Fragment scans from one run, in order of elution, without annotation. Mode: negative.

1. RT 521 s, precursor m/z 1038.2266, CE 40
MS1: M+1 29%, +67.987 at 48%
productMz = 300.9857; relInt = 1.000
productMz = 1033.0107; relInt = 0.328
productMz = 788.3724; relInt = 0.296
productMz = 113.9567; relInt = 0.283
productMz = 88.0540; relInt = 0.268
productMz = 206.2354; relInt = 0.263
productMz = 112.9854; relInt = 0.263
productMz = 597.0829; relInt = 0.252

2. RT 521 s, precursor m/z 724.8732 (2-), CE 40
productMz = 213.3968; relInt = 1.000
productMz = 397.1355; relInt = 0.649
productMz = 398.1385; relInt = 0.636
productMz = 280.2362; relInt = 0.470
productMz = 279.2326; relInt = 0.463
productMz = 678.3810; relInt = 0.321
productMz = 300.9789; relInt = 0.304
productMz = 213.3715; relInt = 0.226
productMz = 415.1447; relInt = 0.193
productMz = 416.1471; relInt = 0.162
productMz = 101.0225; relInt = 0.144
productMz = 113.0224; relInt = 0.084
productMz = 221.1079; relInt = 0.070
productMz = 645.2708; relInt = 0.068
productMz = 120.4824; relInt = 0.066
productMz = 993.9903; relInt = 0.064
productMz = 145.5672; relInt = 0.063
productMz = 255.7572; relInt = 0.061
productMz = 235.0822; relInt = 0.061
productMz = 141.8078; relInt = 0.057
productMz = 120.1380; relInt = 0.057
productMz = 234.6458; relInt = 0.055

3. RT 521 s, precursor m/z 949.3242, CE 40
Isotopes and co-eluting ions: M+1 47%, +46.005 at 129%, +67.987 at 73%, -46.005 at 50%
productMz = 214.0982; relInt = 1.000
productMz = 300.9738; relInt = 0.188
productMz = 301.0135; relInt = 0.109
productMz = 695.7366; relInt = 0.080
productMz = 540.7593; relInt = 0.070
productMz = 140.0683; relInt = 0.068
productMz = 77.9246; relInt = 0.064

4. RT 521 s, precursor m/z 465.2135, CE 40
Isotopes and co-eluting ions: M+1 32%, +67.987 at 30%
productMz = 397.2265; relInt = 1.000
productMz = 96.9590; relInt = 0.281
productMz = 214.0996; relInt = 0.249
productMz = 214.0593; relInt = 0.185
productMz = 300.9848; relInt = 0.129
productMz = 421.4112; relInt = 0.125
productMz = 240.2066; relInt = 0.056
productMz = 420.3912; relInt = 0.054
productMz = 214.1362; relInt = 0.048
productMz = 75.9058; relInt = 0.044
productMz = 69.0360; relInt = 0.042
productMz = 243.9044; relInt = 0.039

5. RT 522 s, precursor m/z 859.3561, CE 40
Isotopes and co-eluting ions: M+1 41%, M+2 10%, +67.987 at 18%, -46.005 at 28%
productMz = 300.9965; relInt = 1.000
productMz = 112.9855; relInt = 0.625
productMz = 308.8218; relInt = 0.277
productMz = 116.9459; relInt = 0.201

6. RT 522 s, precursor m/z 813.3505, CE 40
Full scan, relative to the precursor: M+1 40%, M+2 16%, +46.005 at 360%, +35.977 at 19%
productMz = 300.9843; relInt = 1.000
productMz = 714.0695; relInt = 0.232
productMz = 619.6911; relInt = 0.111
productMz = 279.2365; relInt = 0.107
productMz = 751.8262; relInt = 0.094
productMz = 221.1688; relInt = 0.090
productMz = 71.0131; relInt = 0.081

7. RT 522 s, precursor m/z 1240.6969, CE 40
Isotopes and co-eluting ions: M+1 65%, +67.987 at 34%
productMz = 300.9773; relInt = 1.000
productMz = 711.3196; relInt = 0.485
productMz = 502.2969; relInt = 0.482
productMz = 277.2174; relInt = 0.327
productMz = 397.1376; relInt = 0.300
productMz = 90.0938; relInt = 0.211
productMz = 844.3470; relInt = 0.204
productMz = 206.9704; relInt = 0.203
productMz = 167.9968; relInt = 0.196
productMz = 92.8626; relInt = 0.187

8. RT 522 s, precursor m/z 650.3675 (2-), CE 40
productMz = 215.2834; relInt = 1.000
productMz = 174.9548; relInt = 0.395
productMz = 301.0020; relInt = 0.251
productMz = 279.2340; relInt = 0.134
productMz = 300.9681; relInt = 0.119
productMz = 454.3221; relInt = 0.110
productMz = 150.7282; relInt = 0.102
productMz = 258.4398; relInt = 0.101
productMz = 221.1074; relInt = 0.101
productMz = 604.3339; relInt = 0.101
productMz = 184.0390; relInt = 0.100
productMz = 797.5641; relInt = 0.096
productMz = 124.8087; relInt = 0.085
productMz = 111.4440; relInt = 0.084

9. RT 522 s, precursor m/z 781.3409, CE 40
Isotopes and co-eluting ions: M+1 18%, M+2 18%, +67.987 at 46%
productMz = 300.9836; relInt = 1.000
productMz = 710.3978; relInt = 0.312
productMz = 542.3256; relInt = 0.275
productMz = 186.7945; relInt = 0.254
productMz = 228.0891; relInt = 0.251
productMz = 251.0572; relInt = 0.226

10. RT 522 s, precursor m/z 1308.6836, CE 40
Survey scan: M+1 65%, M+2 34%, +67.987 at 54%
productMz = 301.0032; relInt = 1.000
productMz = 710.5715; relInt = 0.267
productMz = 1043.4265; relInt = 0.199
productMz = 684.0094; relInt = 0.177
productMz = 419.2884; relInt = 0.167

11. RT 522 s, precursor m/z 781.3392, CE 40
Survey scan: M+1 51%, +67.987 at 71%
productMz = 300.9693; relInt = 1.000
productMz = 301.0131; relInt = 0.835
productMz = 710.8509; relInt = 0.640
productMz = 115.1310; relInt = 0.306
productMz = 566.8936; relInt = 0.296

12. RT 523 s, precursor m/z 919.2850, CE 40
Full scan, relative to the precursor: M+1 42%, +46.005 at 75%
productMz = 213.7391; relInt = 1.000
productMz = 300.9813; relInt = 0.269
productMz = 213.7190; relInt = 0.079
productMz = 477.6059; relInt = 0.071
productMz = 503.9999; relInt = 0.065
productMz = 94.7994; relInt = 0.060
productMz = 79.6305; relInt = 0.058
productMz = 110.4039; relInt = 0.051

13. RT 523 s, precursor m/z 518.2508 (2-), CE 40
productMz = 450.2637; relInt = 1.000
productMz = 301.0117; relInt = 0.634
productMz = 253.2162; relInt = 0.526
productMz = 78.9579; relInt = 0.511
productMz = 152.9952; relInt = 0.507
productMz = 300.9674; relInt = 0.487
productMz = 714.8965; relInt = 0.286
productMz = 715.0364; relInt = 0.187
productMz = 431.2260; relInt = 0.149
productMz = 516.0680; relInt = 0.100

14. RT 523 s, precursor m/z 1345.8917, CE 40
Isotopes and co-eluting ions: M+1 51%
productMz = 300.9988; relInt = 1.000
productMz = 300.9427; relInt = 0.274
productMz = 300.8905; relInt = 0.207
productMz = 301.0643; relInt = 0.201
productMz = 1194.4371; relInt = 0.191
productMz = 168.0900; relInt = 0.182
productMz = 751.7862; relInt = 0.180
productMz = 101.0104; relInt = 0.166
productMz = 166.9892; relInt = 0.166
productMz = 978.7271; relInt = 0.165
productMz = 171.7883; relInt = 0.158
productMz = 308.2930; relInt = 0.146

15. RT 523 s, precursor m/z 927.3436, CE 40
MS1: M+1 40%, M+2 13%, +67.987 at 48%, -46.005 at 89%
productMz = 300.9791; relInt = 1.000
productMz = 710.3767; relInt = 0.295
productMz = 301.0215; relInt = 0.284
productMz = 774.6740; relInt = 0.171
productMz = 405.4445; relInt = 0.145
productMz = 248.7493; relInt = 0.135
productMz = 108.8447; relInt = 0.134
productMz = 786.4554; relInt = 0.134
productMz = 275.7501; relInt = 0.128

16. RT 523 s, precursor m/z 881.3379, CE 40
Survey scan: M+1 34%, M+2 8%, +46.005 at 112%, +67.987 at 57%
productMz = 300.9844; relInt = 1.000
productMz = 715.4487; relInt = 0.273
productMz = 591.7377; relInt = 0.092
productMz = 210.0300; relInt = 0.078
productMz = 545.0514; relInt = 0.077

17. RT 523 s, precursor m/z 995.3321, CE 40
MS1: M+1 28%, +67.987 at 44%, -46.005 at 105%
productMz = 300.9811; relInt = 1.000
productMz = 715.8362; relInt = 0.299
productMz = 163.1976; relInt = 0.088
productMz = 936.0997; relInt = 0.086
productMz = 299.6796; relInt = 0.081

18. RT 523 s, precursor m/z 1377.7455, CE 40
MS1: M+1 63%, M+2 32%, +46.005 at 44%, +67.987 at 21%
productMz = 437.1282; relInt = 1.000
productMz = 300.9790; relInt = 0.861
productMz = 699.3628; relInt = 0.570
productMz = 397.1355; relInt = 0.501
productMz = 1040.4523; relInt = 0.403
productMz = 633.0214; relInt = 0.372
productMz = 802.0285; relInt = 0.363
productMz = 161.0448; relInt = 0.324
productMz = 403.6644; relInt = 0.319

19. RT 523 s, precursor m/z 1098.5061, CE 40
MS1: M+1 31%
productMz = 301.0128; relInt = 1.000
productMz = 300.9687; relInt = 0.860
productMz = 710.8610; relInt = 0.597
productMz = 117.8689; relInt = 0.243
productMz = 470.1962; relInt = 0.222
productMz = 903.4587; relInt = 0.218
productMz = 621.8482; relInt = 0.205
productMz = 88.0860; relInt = 0.187

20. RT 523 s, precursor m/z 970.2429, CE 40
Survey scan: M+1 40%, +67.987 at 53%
productMz = 301.0009; relInt = 1.000
productMz = 627.6541; relInt = 0.265
productMz = 822.1169; relInt = 0.259
productMz = 220.0884; relInt = 0.236
productMz = 260.2780; relInt = 0.232
productMz = 307.9848; relInt = 0.229
productMz = 119.0284; relInt = 0.194

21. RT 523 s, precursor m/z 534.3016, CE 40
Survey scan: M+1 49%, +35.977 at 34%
productMz = 312.2911; relInt = 1.000
productMz = 301.0004; relInt = 0.232
productMz = 312.2531; relInt = 0.182
productMz = 358.3103; relInt = 0.102
productMz = 279.2363; relInt = 0.092
productMz = 300.9490; relInt = 0.092
productMz = 428.3831; relInt = 0.091
productMz = 524.3135; relInt = 0.086
productMz = 97.9691; relInt = 0.082
productMz = 308.6705; relInt = 0.082
productMz = 109.0975; relInt = 0.075

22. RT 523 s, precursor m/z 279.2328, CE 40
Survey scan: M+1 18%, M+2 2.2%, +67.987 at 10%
productMz = 279.2331; relInt = 1.000
productMz = 238.9964; relInt = 0.006

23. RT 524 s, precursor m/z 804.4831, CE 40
productMz = 281.2485; relInt = 1.000
productMz = 300.9799; relInt = 0.498
productMz = 255.2366; relInt = 0.416
productMz = 279.2367; relInt = 0.301
productMz = 277.2183; relInt = 0.180
productMz = 303.3653; relInt = 0.170
productMz = 174.0226; relInt = 0.144
productMz = 78.9585; relInt = 0.144
productMz = 452.6610; relInt = 0.140
productMz = 243.7846; relInt = 0.137
productMz = 301.0385; relInt = 0.134
productMz = 361.6752; relInt = 0.131
productMz = 91.9593; relInt = 0.128
productMz = 183.0308; relInt = 0.122

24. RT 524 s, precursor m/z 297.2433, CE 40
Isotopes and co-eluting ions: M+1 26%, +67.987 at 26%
productMz = 297.2436; relInt = 1.000
productMz = 276.9940; relInt = 0.043
productMz = 256.9885; relInt = 0.037
productMz = 228.9924; relInt = 0.036
productMz = 160.9773; relInt = 0.032
productMz = 279.2366; relInt = 0.030
productMz = 149.0105; relInt = 0.022
productMz = 253.2553; relInt = 0.018
productMz = 248.9996; relInt = 0.016
productMz = 127.1136; relInt = 0.015
productMz = 132.9813; relInt = 0.015
productMz = 137.8213; relInt = 0.009
productMz = 213.0001; relInt = 0.009

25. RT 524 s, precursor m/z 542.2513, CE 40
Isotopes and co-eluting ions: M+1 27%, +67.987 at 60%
productMz = 152.9950; relInt = 1.000
productMz = 542.2506; relInt = 0.864
productMz = 78.9580; relInt = 0.691
productMz = 300.9933; relInt = 0.158
productMz = 192.9895; relInt = 0.092
productMz = 96.9690; relInt = 0.077
productMz = 262.0135; relInt = 0.071
productMz = 112.9850; relInt = 0.060
productMz = 174.9799; relInt = 0.059
productMz = 283.9156; relInt = 0.053
productMz = 279.2362; relInt = 0.050
productMz = 474.2745; relInt = 0.048
productMz = 90.8758; relInt = 0.046

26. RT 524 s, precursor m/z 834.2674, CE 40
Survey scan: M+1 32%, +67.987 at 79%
productMz = 300.9710; relInt = 1.000
productMz = 301.0141; relInt = 0.698
productMz = 710.3931; relInt = 0.618
productMz = 110.0102; relInt = 0.218
productMz = 500.9261; relInt = 0.191
productMz = 302.3734; relInt = 0.182
productMz = 119.9722; relInt = 0.171

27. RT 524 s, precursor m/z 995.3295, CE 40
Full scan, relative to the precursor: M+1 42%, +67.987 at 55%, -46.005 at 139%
productMz = 300.9756; relInt = 1.000
productMz = 709.6952; relInt = 0.466
productMz = 301.0167; relInt = 0.337
productMz = 189.1853; relInt = 0.224
productMz = 200.0478; relInt = 0.220

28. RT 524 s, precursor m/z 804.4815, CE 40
productMz = 281.2500; relInt = 1.000
productMz = 300.9922; relInt = 0.624
productMz = 255.2370; relInt = 0.507
productMz = 279.2373; relInt = 0.420
productMz = 78.9584; relInt = 0.239
productMz = 490.8091; relInt = 0.175
productMz = 744.5662; relInt = 0.173
productMz = 193.2396; relInt = 0.160
productMz = 508.4022; relInt = 0.159
productMz = 288.8519; relInt = 0.154
productMz = 57.9531; relInt = 0.145
productMz = 158.0255; relInt = 0.127

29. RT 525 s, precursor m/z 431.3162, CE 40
productMz = 152.9950; relInt = 1.000
productMz = 78.9579; relInt = 0.436
productMz = 96.9685; relInt = 0.039
productMz = 171.0057; relInt = 0.026
productMz = 431.3154; relInt = 0.025
productMz = 125.0959; relInt = 0.021
productMz = 158.9782; relInt = 0.020
productMz = 150.9793; relInt = 0.013
productMz = 413.3078; relInt = 0.012
productMz = 226.9664; relInt = 0.011
productMz = 301.0124; relInt = 0.011
productMz = 277.2173; relInt = 0.010

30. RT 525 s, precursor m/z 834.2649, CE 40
productMz = 301.0062; relInt = 1.000
productMz = 300.9572; relInt = 0.709
productMz = 307.7409; relInt = 0.424
productMz = 127.9333; relInt = 0.369

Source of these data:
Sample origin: Triticum aestivum
Acquired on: Thermo Q Exactive HF-X Orbitrap
Preparation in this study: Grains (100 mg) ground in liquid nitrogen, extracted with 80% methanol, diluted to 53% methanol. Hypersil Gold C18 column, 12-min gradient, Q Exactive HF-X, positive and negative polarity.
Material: grain
Extract: 80% methanol
Method: negative polarity, C18
Strain: Zhoumai 22
Sample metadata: chromatography: Reversed phase; Thermo Hypersil GOLD C18 (100 x 2.1mm, 1.9um)
Project: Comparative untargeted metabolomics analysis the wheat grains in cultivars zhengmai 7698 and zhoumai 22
